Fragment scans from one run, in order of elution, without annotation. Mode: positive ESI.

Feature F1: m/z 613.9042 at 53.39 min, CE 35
[354.3055 65 / 382.2515 100 / 464.3517 70 / 485.4336 53 / 521.7633 40 / 523.8608 51 / 540.5184 42 / 574.0306 89 / 595.0140 62 / 596.8824 86]

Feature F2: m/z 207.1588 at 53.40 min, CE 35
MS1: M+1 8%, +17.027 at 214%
[88.9480 21 / 132.9283 49 / 145.0821 34 / 151.0154 100 / 189.1200 2]

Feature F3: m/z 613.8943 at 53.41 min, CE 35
[351.0593 26 / 383.3580 100 / 423.2253 26 / 469.2562 26 / 513.3356 59 / 514.5811 30 / 578.7122 28 / 593.7596 26 / 595.4278 64 / 597.1012 32]

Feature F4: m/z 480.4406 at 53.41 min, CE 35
[289.0526 13 / 304.0131 16 / 417.0613 16 / 423.2802 14 / 438.1417 20 / 439.2300 22 / 445.4597 17 / 446.3379 15 / 462.2598 100 / 463.2178 23]

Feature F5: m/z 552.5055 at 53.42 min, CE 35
[283.0558 9 / 354.9922 16 / 365.2040 37 / 377.9978 13 / 453.6776 9 / 470.9460 7 / 510.1490 7 / 516.0085 10 / 534.4720 100 / 535.4869 8]

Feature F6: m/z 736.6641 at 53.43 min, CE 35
[408.4810 45 / 473.1926 69 / 478.4139 75 / 497.2128 100 / 649.3030 54 / 690.3452 54 / 718.1681 67 / 726.9260 95]

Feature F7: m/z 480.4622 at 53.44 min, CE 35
[139.0069 22 / 167.1845 21 / 189.0692 24 / 268.2133 20 / 421.4911 15 / 424.2310 16 / 425.3194 16 / 438.8860 21 / 462.2946 100 / 462.9295 40]

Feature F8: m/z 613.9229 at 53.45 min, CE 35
[256.2300 53 / 341.0229 33 / 399.3733 46 / 483.3947 77 / 504.1768 100 / 539.3303 65 / 567.6537 44 / 576.0585 29 / 595.4307 57 / 598.5449 29]

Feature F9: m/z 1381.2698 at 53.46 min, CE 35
[1289.0745 100]

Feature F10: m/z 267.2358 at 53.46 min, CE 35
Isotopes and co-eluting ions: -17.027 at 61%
[80.9956 13 / 123.0674 21 / 168.9308 22 / 179.1349 18 / 209.1096 40 / 211.1416 13 / 231.2371 25 / 249.1875 100 / 250.0083 19 / 250.9274 14]

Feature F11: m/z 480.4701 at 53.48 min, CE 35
[192.9279 30 / 222.2397 27 / 252.2823 27 / 392.3918 26 / 395.8179 26 / 423.2781 30 / 444.3562 41 / 444.9629 31 / 462.1706 100 / 463.1219 30]

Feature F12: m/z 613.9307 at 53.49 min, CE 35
[212.9453 31 / 267.9495 42 / 280.8613 15 / 284.0204 94 / 418.9471 100 / 495.4783 34 / 497.4631 14 / 551.1566 43 / 579.0744 21 / 589.6932 15]

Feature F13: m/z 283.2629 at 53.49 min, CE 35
[94.9855 20 / 109.1060 14 / 123.0834 13 / 135.0217 16 / 149.1897 17 / 177.0530 8 / 223.1340 8 / 247.1985 43 / 265.2193 100 / 267.1030 11]

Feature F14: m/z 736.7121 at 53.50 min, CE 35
[450.1075 24 / 451.2439 52 / 676.1763 30 / 677.9714 26 / 680.7867 8 / 693.1227 61 / 707.0291 48 / 718.1534 100 / 719.1039 20]

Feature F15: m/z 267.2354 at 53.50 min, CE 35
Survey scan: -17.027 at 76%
[122.9916 14 / 138.9500 16 / 169.0744 26 / 188.9651 14 / 193.0013 15 / 209.0740 46 / 211.1575 20 / 231.1787 19 / 249.0745 100 / 249.9801 19]

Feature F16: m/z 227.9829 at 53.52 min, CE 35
[168.9809 6 / 170.0653 4 / 172.1126 2 / 175.1016 6 / 186.8937 100 / 191.1086 5 / 193.1554 5 / 209.2506 18 / 210.1412 11 / 211.0249 11]

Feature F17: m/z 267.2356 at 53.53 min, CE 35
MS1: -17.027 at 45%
[123.0914 15 / 169.0314 16 / 191.1604 11 / 193.1688 11 / 209.0336 62 / 231.0148 25 / 235.1019 22 / 239.0854 20 / 249.0726 100 / 250.8473 18]

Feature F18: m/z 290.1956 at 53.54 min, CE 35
[147.0553 3 / 214.1217 5 / 226.8502 14 / 230.2429 5 / 240.9664 5 / 243.9508 4 / 246.9420 7 / 248.8990 7 / 255.1527 5 / 273.1188 100]

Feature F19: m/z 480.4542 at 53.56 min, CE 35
[362.8751 50 / 391.2774 44 / 398.7608 50 / 420.0307 46 / 423.1637 65 / 438.9314 55 / 445.8592 67 / 452.3733 46 / 461.9934 100 / 462.9442 99]

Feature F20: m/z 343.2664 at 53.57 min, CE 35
[225.0937 3 / 247.2256 2 / 255.1260 3 / 301.2906 3 / 307.0975 5 / 325.2099 100]

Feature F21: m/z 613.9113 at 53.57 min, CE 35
[390.1849 100 / 470.5736 77 / 479.2401 53 / 492.4387 65 / 512.0289 48 / 513.2787 62 / 540.3856 64 / 555.4260 62 / 570.2739 62 / 572.6346 43]

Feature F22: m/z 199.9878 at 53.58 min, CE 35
[68.9678 3 / 69.9244 2 / 83.0496 2 / 84.1016 4 / 95.9778 2 / 122.0983 2 / 158.8659 100 / 182.2269 3]

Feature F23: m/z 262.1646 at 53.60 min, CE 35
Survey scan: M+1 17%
[171.0434 9 / 185.1438 17 / 206.0125 16 / 215.9120 15 / 217.2456 8 / 221.0749 19 / 226.1199 18 / 226.7474 100 / 243.9572 23 / 244.9492 42]

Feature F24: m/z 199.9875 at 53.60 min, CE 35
[82.9350 2 / 84.0585 3 / 97.0547 4 / 98.0562 4 / 111.1146 4 / 121.0602 3 / 128.9824 3 / 158.9139 100 / 181.2063 4 / 182.0514 4]

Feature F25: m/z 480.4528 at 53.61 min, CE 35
[137.0544 14 / 217.1231 20 / 267.2532 17 / 420.0892 12 / 426.7592 11 / 433.1751 16 / 439.0716 11 / 444.4666 27 / 462.4234 100 / 463.4872 29]

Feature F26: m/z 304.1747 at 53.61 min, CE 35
[134.1026 5 / 181.1007 6 / 226.9115 9 / 241.1310 6 / 258.1213 7 / 262.8377 25 / 268.7856 31 / 273.0598 6 / 286.1704 48 / 287.0278 100]

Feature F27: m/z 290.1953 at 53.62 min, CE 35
[169.0863 4 / 184.9255 3 / 204.8246 3 / 227.0463 26 / 248.9047 7 / 254.9578 8 / 258.9170 4 / 261.8320 4 / 272.1144 31 / 273.0219 100]

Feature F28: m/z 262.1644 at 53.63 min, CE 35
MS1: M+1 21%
[98.9866 17 / 127.0182 14 / 185.0327 19 / 206.0810 25 / 209.1611 34 / 220.9707 31 / 225.9580 30 / 238.9095 28 / 244.0159 75 / 245.0691 100]

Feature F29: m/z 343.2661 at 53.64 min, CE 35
[255.1402 2 / 307.2787 6 / 325.2530 100]

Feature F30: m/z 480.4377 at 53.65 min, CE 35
[200.9911 12 / 238.1687 13 / 307.3072 18 / 392.0917 24 / 420.1399 13 / 434.0640 14 / 434.9201 18 / 444.8652 41 / 462.2548 100 / 463.0938 31]

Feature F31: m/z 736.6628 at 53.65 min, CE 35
[292.9631 12 / 383.9599 15 / 560.0277 24 / 606.2390 18 / 614.1406 13 / 631.5237 17 / 635.0746 67 / 697.1041 31 / 718.0051 100 / 718.8328 12]

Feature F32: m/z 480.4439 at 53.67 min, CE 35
[226.2082 32 / 267.1299 17 / 390.0595 27 / 393.2935 33 / 437.2422 30 / 439.0571 17 / 444.2762 42 / 444.8999 58 / 462.4150 100 / 463.2684 20]

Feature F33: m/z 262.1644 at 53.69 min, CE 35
[99.0674 8 / 185.0758 11 / 187.9608 17 / 206.0179 11 / 221.0126 33 / 226.7475 100 / 235.0052 7 / 244.2751 54 / 245.1133 45 / 247.0200 10]

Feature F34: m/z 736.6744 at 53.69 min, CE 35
[299.9364 31 / 307.0247 22 / 326.3715 71 / 531.5268 24 / 533.0959 67 / 638.4131 31 / 644.2457 100 / 671.7836 58 / 718.4005 20]

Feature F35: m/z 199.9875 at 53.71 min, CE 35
[81.0353 2 / 82.9517 2 / 83.9470 2 / 96.9772 4 / 98.0417 4 / 111.0077 2 / 122.0337 3 / 158.8728 100 / 181.0780 3 / 182.1522 4]

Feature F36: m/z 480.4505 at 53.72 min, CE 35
[152.9489 40 / 351.2682 29 / 358.6514 30 / 375.1074 30 / 406.8894 71 / 435.1787 31 / 436.3969 72 / 462.2319 100 / 463.2143 85 / 468.9874 78]

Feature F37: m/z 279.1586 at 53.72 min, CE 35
[94.9845 9 / 149.0296 44 / 172.9693 8 / 187.1488 9 / 204.9791 100 / 219.0298 11 / 221.1179 24 / 233.1249 22 / 243.1483 8 / 261.2103 50]

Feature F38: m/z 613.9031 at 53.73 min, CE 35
[281.2065 25 / 285.0382 25 / 442.4620 57 / 550.5012 26 / 553.4863 30 / 571.8206 31 / 578.3907 36 / 593.5482 26 / 595.5410 100 / 606.2285 48]

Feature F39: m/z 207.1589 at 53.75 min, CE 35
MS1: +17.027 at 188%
[88.8990 18 / 133.0083 49 / 145.0796 28 / 151.0687 100 / 189.1466 6]

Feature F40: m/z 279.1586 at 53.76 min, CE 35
[148.9370 28 / 166.9694 10 / 191.1632 9 / 204.0945 7 / 204.8610 100 / 233.0342 11 / 234.9925 10 / 243.2715 11 / 261.0524 34 / 263.0500 7]

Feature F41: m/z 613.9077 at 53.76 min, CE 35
[331.0314 82 / 384.2451 100 / 429.2526 82 / 437.5220 91 / 442.6759 43 / 526.5186 67 / 556.6198 48 / 561.0501 60 / 595.7834 49 / 596.7087 53]

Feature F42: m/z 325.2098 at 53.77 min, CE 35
[213.0433 3 / 267.1543 5 / 268.1141 50 / 269.1536 100 / 307.1333 13]

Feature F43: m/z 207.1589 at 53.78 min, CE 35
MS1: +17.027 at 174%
[88.9215 23 / 100.9416 4 / 133.0773 48 / 145.0638 37 / 150.9884 100 / 165.0099 3 / 189.1264 7 / 190.9594 3]

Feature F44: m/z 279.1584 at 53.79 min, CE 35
[149.0328 26 / 161.1592 9 / 167.0486 8 / 191.1429 7 / 204.8556 100 / 220.9866 18 / 234.9946 11 / 237.1617 7 / 250.9491 10 / 261.1907 25]

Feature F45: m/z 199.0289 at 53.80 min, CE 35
[68.9665 49 / 80.9342 44 / 82.9498 100 / 93.0375 41 / 95.0135 57 / 97.0457 75 / 106.9974 66 / 111.0488 48 / 121.0802 53 / 158.0686 38]

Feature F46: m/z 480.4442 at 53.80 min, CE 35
[227.2474 34 / 376.4124 42 / 393.0890 36 / 396.3995 62 / 427.1649 47 / 439.1223 33 / 444.5298 51 / 459.2126 50 / 462.4800 100 / 471.3294 45]

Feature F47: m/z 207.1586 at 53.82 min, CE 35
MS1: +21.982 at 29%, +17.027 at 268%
[88.9824 23 / 133.0407 50 / 145.0137 34 / 150.9808 100 / 165.0463 2 / 189.0645 5]

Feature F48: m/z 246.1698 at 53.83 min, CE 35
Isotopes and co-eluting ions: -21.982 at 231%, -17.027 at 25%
[200.0116 2 / 204.9316 31 / 211.1517 7 / 222.8898 5 / 228.1255 12 / 229.0439 100]

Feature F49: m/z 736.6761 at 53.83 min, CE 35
[247.9054 16 / 378.4323 30 / 455.4120 14 / 560.7134 18 / 691.6156 34 / 692.3494 74 / 700.8462 29 / 709.0014 31 / 718.4030 100]

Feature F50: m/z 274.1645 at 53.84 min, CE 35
[80.9927 2 / 135.1587 2 / 162.2095 2 / 174.0032 3 / 177.0993 3 / 225.0537 2 / 233.0419 8 / 238.9916 31 / 251.1565 5 / 256.9396 100]

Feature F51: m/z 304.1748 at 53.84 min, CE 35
[168.8511 3 / 183.0069 4 / 240.9369 3 / 257.9368 4 / 259.0043 5 / 262.9216 23 / 269.0533 14 / 275.8987 4 / 286.0936 49 / 286.9981 100]

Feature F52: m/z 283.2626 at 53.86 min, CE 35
[94.9214 19 / 109.1059 13 / 135.1118 15 / 148.9889 21 / 177.1701 8 / 239.2466 11 / 241.0698 9 / 242.0354 9 / 247.2354 57 / 265.1229 100]

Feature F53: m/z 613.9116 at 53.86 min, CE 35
[353.3914 39 / 416.1271 75 / 433.3794 70 / 442.7390 69 / 514.4278 43 / 553.2073 96 / 555.0717 48 / 573.3568 76 / 595.3975 100 / 604.4614 74]

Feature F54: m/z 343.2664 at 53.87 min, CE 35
[237.0619 3 / 297.0564 2 / 301.9183 3 / 307.3484 3 / 325.3344 100]

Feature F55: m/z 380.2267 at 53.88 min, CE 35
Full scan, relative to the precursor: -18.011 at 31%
[137.0985 11 / 226.8826 12 / 320.6921 18 / 334.2961 13 / 336.9067 18 / 338.9526 19 / 348.3319 20 / 362.1628 100 / 363.1465 12 / 373.8637 13]

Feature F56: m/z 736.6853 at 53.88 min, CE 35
[690.3471 15 / 693.5692 29 / 698.1031 38 / 718.3965 100 / 719.3201 63 / 720.9865 11]

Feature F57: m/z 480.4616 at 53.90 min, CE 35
[241.1059 31 / 321.2968 30 / 337.0113 25 / 338.1277 27 / 414.2784 29 / 421.0505 24 / 423.4340 23 / 461.7097 33 / 462.5018 100 / 463.4574 42]

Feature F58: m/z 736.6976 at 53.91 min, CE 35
[549.2228 37 / 574.4241 32 / 603.1636 29 / 639.4280 53 / 646.2894 32 / 691.1430 59 / 710.8319 100 / 712.9373 22 / 718.2603 27 / 730.7672 81]

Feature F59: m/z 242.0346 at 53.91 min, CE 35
[123.0439 8 / 155.0662 9 / 164.1023 8 / 200.2267 10 / 201.0423 100 / 214.8942 14 / 221.2042 13 / 223.1688 23 / 224.0743 40 / 225.1076 50]

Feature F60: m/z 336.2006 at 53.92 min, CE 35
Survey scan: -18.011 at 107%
[114.9855 21 / 123.0091 10 / 169.1326 19 / 245.7691 7 / 251.2048 18 / 260.9917 7 / 290.9972 9 / 301.2725 8 / 318.1482 100 / 318.9974 51]

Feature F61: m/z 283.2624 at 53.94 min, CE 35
[94.8566 13 / 108.9951 10 / 123.0759 10 / 135.0760 19 / 149.1055 17 / 165.2112 8 / 213.2015 9 / 241.9257 14 / 247.2866 38 / 265.1337 100]

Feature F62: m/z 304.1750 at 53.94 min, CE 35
[169.0506 11 / 218.9230 11 / 227.0188 20 / 258.9745 12 / 262.8894 100 / 268.7693 29 / 280.9098 15 / 283.3458 8 / 286.3000 86 / 287.0994 88]

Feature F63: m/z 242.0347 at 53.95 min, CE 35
[121.1151 17 / 148.9662 8 / 159.0053 8 / 170.0560 7 / 181.9569 14 / 195.9629 15 / 199.0177 9 / 200.9631 100 / 223.0547 74 / 225.2668 85]

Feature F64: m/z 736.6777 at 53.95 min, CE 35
[591.0104 9 / 617.1161 19 / 662.5074 100 / 666.8912 7 / 689.9208 14 / 692.9415 19 / 718.4476 15 / 719.0825 15]

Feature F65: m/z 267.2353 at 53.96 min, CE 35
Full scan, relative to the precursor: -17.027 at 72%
[122.9987 18 / 149.0653 12 / 169.1525 13 / 193.1505 19 / 207.0835 14 / 209.1568 62 / 231.2509 20 / 235.0312 11 / 249.1105 100 / 250.1732 29]

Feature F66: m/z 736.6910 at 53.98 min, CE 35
[510.1984 63 / 521.9236 41 / 605.3475 33 / 621.1664 44 / 675.7639 55 / 693.3301 31 / 696.5499 71 / 698.2641 42 / 700.2087 100 / 734.4055 39]

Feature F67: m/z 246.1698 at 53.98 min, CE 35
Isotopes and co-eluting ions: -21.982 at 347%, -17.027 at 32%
[204.8371 28 / 211.1578 7 / 223.0025 6 / 229.0578 100]

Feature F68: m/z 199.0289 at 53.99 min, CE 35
[68.9543 45 / 81.0102 40 / 82.9371 82 / 95.0371 41 / 96.9375 100 / 106.9881 59 / 111.0823 51 / 120.9800 50 / 158.0064 47 / 181.1696 42]

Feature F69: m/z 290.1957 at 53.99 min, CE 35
[184.8579 5 / 225.9070 6 / 226.7807 20 / 240.9284 4 / 244.0825 5 / 246.9629 10 / 254.7280 12 / 272.3011 22 / 273.0709 100 / 281.8309 5]

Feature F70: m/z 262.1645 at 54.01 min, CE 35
[98.9490 5 / 185.0273 11 / 203.0421 9 / 206.1475 9 / 215.9772 8 / 221.0254 10 / 226.0974 22 / 226.8549 100 / 244.1250 42 / 245.0596 28]

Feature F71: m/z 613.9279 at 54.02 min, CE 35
[301.1089 36 / 440.6797 29 / 512.3306 65 / 565.3084 93 / 567.0382 31 / 577.4643 34 / 578.2209 56 / 585.9512 49 / 595.5512 76 / 604.7917 100]

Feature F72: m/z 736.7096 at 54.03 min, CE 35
[307.1528 100 / 315.9428 29 / 395.0419 43 / 617.4465 93 / 657.6266 25 / 718.2718 18 / 719.1345 36 / 720.3022 23]

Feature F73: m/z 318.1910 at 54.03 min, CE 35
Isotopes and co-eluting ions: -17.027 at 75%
[169.1858 10 / 254.8622 15 / 264.9016 9 / 268.3103 8 / 269.0364 13 / 272.8914 9 / 283.0790 25 / 287.0121 7 / 300.1337 62 / 300.9915 100]

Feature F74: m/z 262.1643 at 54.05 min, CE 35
[116.0283 6 / 202.1822 9 / 206.1433 12 / 220.9831 12 / 226.1320 23 / 226.7469 100 / 238.8899 11 / 244.2530 63 / 245.0391 46 / 247.2142 10]

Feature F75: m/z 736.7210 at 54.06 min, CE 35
[235.0482 27 / 388.1592 40 / 399.9619 34 / 547.0253 20 / 674.1210 18 / 687.1047 15 / 694.6213 15 / 701.4420 100]

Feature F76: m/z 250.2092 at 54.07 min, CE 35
[114.8651 12 / 115.9167 15 / 118.0092 10 / 172.9717 28 / 174.0764 100 / 180.0447 8 / 195.0432 8 / 209.0052 21 / 232.0339 68 / 233.0560 28]

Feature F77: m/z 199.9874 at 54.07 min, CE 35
[68.9647 3 / 83.0721 3 / 83.9991 3 / 96.1149 2 / 97.0195 2 / 97.9873 3 / 107.0016 2 / 158.8675 100 / 181.0883 2 / 181.9964 4]

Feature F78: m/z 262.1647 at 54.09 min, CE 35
[98.9450 10 / 184.9422 8 / 206.1408 11 / 216.1337 6 / 220.9675 13 / 226.0501 17 / 226.8147 100 / 244.1137 39 / 244.9814 37 / 247.1456 10]

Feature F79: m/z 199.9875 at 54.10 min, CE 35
[81.0195 3 / 82.0544 2 / 83.0349 3 / 84.0617 3 / 111.0400 2 / 122.0391 2 / 158.9514 100 / 181.1403 3 / 182.0046 4]

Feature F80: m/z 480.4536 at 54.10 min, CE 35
[149.1425 12 / 227.1460 11 / 321.1865 16 / 348.2120 15 / 420.4607 12 / 425.9878 13 / 438.6599 11 / 462.2352 100 / 463.1474 60 / 472.1655 14]

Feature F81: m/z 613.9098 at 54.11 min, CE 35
[297.2647 41 / 354.8889 71 / 469.2379 43 / 513.4296 57 / 544.2233 40 / 577.7195 78 / 580.7693 100 / 589.7211 46 / 596.1093 41 / 597.5922 58]

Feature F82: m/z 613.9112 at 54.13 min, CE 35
[201.2041 30 / 356.3506 15 / 487.8912 11 / 516.0727 24 / 527.0178 10 / 549.4793 13 / 555.1094 10 / 567.4135 20 / 586.0934 12 / 595.8826 100]

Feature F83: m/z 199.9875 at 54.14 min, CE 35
[73.9923 3 / 83.9280 3 / 97.0030 2 / 97.9834 2 / 107.9947 3 / 111.0170 3 / 112.0126 2 / 158.9106 100 / 181.0648 3 / 182.1050 6]

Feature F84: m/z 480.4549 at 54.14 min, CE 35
[309.1743 47 / 334.1371 43 / 391.2881 30 / 419.9992 66 / 421.3586 80 / 423.4564 39 / 460.2403 36 / 461.3472 95 / 462.3343 65 / 463.2178 100]

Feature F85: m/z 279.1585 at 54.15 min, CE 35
[148.9832 23 / 191.0914 9 / 193.0085 8 / 204.7573 100 / 221.2473 23 / 232.9854 11 / 235.0679 11 / 243.2300 10 / 261.1242 47 / 263.0433 8]

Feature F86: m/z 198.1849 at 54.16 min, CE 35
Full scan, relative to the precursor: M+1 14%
[68.8784 42 / 80.9340 51 / 82.9942 100 / 92.9729 41 / 94.9314 44 / 96.9259 95 / 100.0151 39 / 107.0665 59 / 111.0595 32 / 120.9952 48]

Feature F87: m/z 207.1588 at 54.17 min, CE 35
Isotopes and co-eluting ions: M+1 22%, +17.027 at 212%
[88.9592 23 / 133.0469 49 / 144.9668 28 / 151.0057 100 / 189.1056 7]

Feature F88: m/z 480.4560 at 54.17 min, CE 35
[247.2475 30 / 249.0149 30 / 320.1555 40 / 321.3724 49 / 377.3260 35 / 381.8273 30 / 417.4644 40 / 457.1887 29 / 462.2415 100 / 463.3580 56]

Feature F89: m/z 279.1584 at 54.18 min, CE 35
[148.9732 23 / 191.1629 10 / 193.1018 11 / 201.0540 8 / 204.8892 100 / 221.1650 29 / 235.0999 7 / 243.2286 8 / 261.1509 39 / 263.2050 7]

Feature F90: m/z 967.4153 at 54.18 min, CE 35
[877.9376 57 / 912.9750 28 / 931.2586 100]

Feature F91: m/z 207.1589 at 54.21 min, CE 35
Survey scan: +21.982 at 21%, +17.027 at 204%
[88.9509 25 / 100.9488 3 / 133.0105 52 / 145.0482 35 / 151.0660 100 / 189.1029 7]

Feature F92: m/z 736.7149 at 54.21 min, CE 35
[581.6143 100 / 605.0609 18 / 631.8471 42 / 638.2624 23 / 676.9255 31 / 679.5874 28 / 691.1235 12 / 719.2330 29]

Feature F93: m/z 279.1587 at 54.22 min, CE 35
[148.9327 34 / 191.1760 17 / 193.0106 15 / 204.9384 100 / 217.2499 14 / 221.1812 23 / 233.0009 14 / 234.9442 23 / 237.1858 15 / 261.1049 62]

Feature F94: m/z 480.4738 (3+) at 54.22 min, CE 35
[294.1251 11 / 377.4204 12 / 392.1784 16 / 427.1073 23 / 435.2331 27 / 438.5327 12 / 445.1272 12 / 462.7155 100 / 471.1224 16 / 508.4696 30]

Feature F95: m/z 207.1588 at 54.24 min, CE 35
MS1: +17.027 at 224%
[88.9569 23 / 119.0225 2 / 132.9881 52 / 145.0022 36 / 150.9512 100 / 189.0665 8]

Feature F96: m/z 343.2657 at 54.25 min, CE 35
[307.1804 4 / 325.2275 100]

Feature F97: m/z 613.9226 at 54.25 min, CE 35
[266.2106 100 / 351.3132 44 / 353.0032 56 / 532.9599 92 / 535.1600 75 / 543.2886 50 / 559.3387 65 / 570.3185 57 / 595.0338 44 / 597.7771 82]

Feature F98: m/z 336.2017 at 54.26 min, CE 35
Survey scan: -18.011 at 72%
[115.0587 19 / 122.9636 31 / 169.0087 18 / 202.9212 16 / 251.2654 18 / 287.1344 15 / 290.7397 17 / 300.7780 54 / 317.9434 100 / 318.9332 93]

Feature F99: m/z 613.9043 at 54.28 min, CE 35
[317.2385 41 / 395.9525 44 / 423.4073 34 / 485.5626 54 / 513.3849 48 / 526.6455 26 / 540.2520 20 / 578.0603 44 / 583.2718 42 / 596.3463 100]

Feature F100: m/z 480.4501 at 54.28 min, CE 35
[169.1040 11 / 337.0602 12 / 378.9482 14 / 403.4949 10 / 418.7192 18 / 426.2876 18 / 444.5113 11 / 445.2634 37 / 462.3013 100 / 463.0717 47]

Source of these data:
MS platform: LTQ-FT (Thermo Fisher Scientific)
Run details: blank or medium control
Project: LC-MS analysis of parsley
Repository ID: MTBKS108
